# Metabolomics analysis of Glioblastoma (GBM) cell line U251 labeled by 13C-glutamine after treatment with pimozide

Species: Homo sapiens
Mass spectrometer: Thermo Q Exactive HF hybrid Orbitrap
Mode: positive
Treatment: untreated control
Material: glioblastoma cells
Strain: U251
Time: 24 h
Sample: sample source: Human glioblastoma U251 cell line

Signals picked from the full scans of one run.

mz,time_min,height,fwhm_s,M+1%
84.055,1.43,4.8e5,1,-
84.044,1.46,2.4e5,4,-
126.066,1.51,1.0e6,1,5
112.063,1.51,1.7e5,1,-
107.060,1.52,7.4e5,1,7
149.082,1.52,5.3e5,1,8
100.063,1.52,3.3e5,1,5
140.058,1.52,2.1e5,1,-
95.060,1.52,1.9e5,1,4
67.029,1.52,1.7e5,1,-
161.082,1.52,9.7e5,1,9
124.087,1.52,2.0e5,1,-
93.044,1.52,1.8e5,1,-
161.024,1.53,1.2e6,1,-
133.926,1.53,1.2e6,1,-
111.968,1.53,1.1e6,1,-
141.958,1.53,1.0e6,1,-
111.020,1.53,9.4e5,1,-
72.937,1.53,9.0e5,1,-
223.988,1.53,8.3e5,1,-
77.999,1.53,8.1e5,1,-
214.987,1.53,6.4e5,1,-
102.115,1.53,6.2e5,1,-
119.013,1.53,6.2e5,1,-
172.976,1.53,6.0e5,1,-
140.951,1.53,6.0e5,1,-
126.972,1.53,5.0e5,1,-
93.602,1.53,4.9e5,0,-
235.988,1.53,4.6e5,1,-
92.033,1.53,4.5e5,1,-
89.023,1.53,4.4e5,1,-
199.001,1.53,3.7e5,1,-
116.972,1.53,3.4e5,0,-
97.028,1.53,3.3e5,2,-
90.903,1.53,3.1e5,1,-
149.987,1.53,3.1e5,0,-
156.977,1.53,2.7e5,0,-
85.088,1.53,2.6e5,1,-
228.977,1.53,2.4e5,1,-
129.934,1.53,2.4e5,1,-
114.964,1.53,2.4e5,1,-
171.959,1.53,2.2e5,1,-
137.059,1.53,2.1e5,1,-
159.017,1.53,2.1e5,1,-
160.020,1.53,1.8e5,1,-
130.521,1.53,1.7e5,0,-
176.952,1.53,1.5e5,0,-
110.020,1.53,1.0e6,1,-
173.984,1.53,1.0e6,1,-
174.953,1.53,1.0e6,1,-
149.940,1.53,6.4e5,1,-
232.983,1.53,5.4e5,1,-
182.985,1.53,5.4e5,1,-
200.973,1.53,5.2e5,1,-
306.075,1.53,4.5e5,1,-
167.104,1.53,4.4e5,1,-
348.069,1.53,4.4e5,1,-
105.520,1.53,4.3e5,1,-
289.965,1.53,4.1e5,1,-
107.517,1.53,3.4e5,1,-
203.052,1.53,3.4e5,1,-
144.138,1.53,2.9e5,2,-
176.037,1.53,2.6e5,2,-
172.018,1.53,2.6e5,5,-
227.979,1.53,2.4e5,1,-
336.047,1.53,2.4e5,1,-
134.057,1.53,2.3e5,1,-
301.977,1.53,2.1e5,1,-
268.103,1.53,2.1e5,1,-
170.960,1.53,1.9e5,1,-
86.006,1.53,1.8e5,1,-
277.103,1.53,1.6e5,1,-
70.065,1.53,1.1e6,6,-
88.058,1.53,9.8e5,5,-
76.039,1.53,6.6e5,4,-
144.065,1.53,6.5e5,2,-
194.966,1.53,5.4e5,1,-
134.044,1.53,5.1e5,3,-
182.002,1.53,5.0e5,1,-
126.022,1.53,4.9e5,6,-
192.097,1.53,4.8e5,1,-
198.980,1.53,4.1e5,1,-
154.990,1.53,3.9e5,1,-
119.080,1.53,3.8e5,3,-
131.081,1.53,3.4e5,3,-
339.008,1.53,3.3e5,1,-
158.153,1.53,3.0e5,2,-
620.932,1.53,2.8e5,2,-
74.078,1.53,2.7e5,2,-
334.995,1.53,2.7e5,1,-
96.009,1.53,2.6e5,1,-
106.068,1.53,2.2e5,4,-
113.096,1.53,2.2e5,1,-
170.042,1.53,2.1e5,1,-
184.058,1.53,2.0e5,1,-
360.990,1.53,1.8e5,1,-
122.027,1.53,1.7e5,2,-
285.468,1.53,1.6e5,1,-
175.059,1.53,1.6e5,1,-
148.003,1.53,1.5e5,1,-
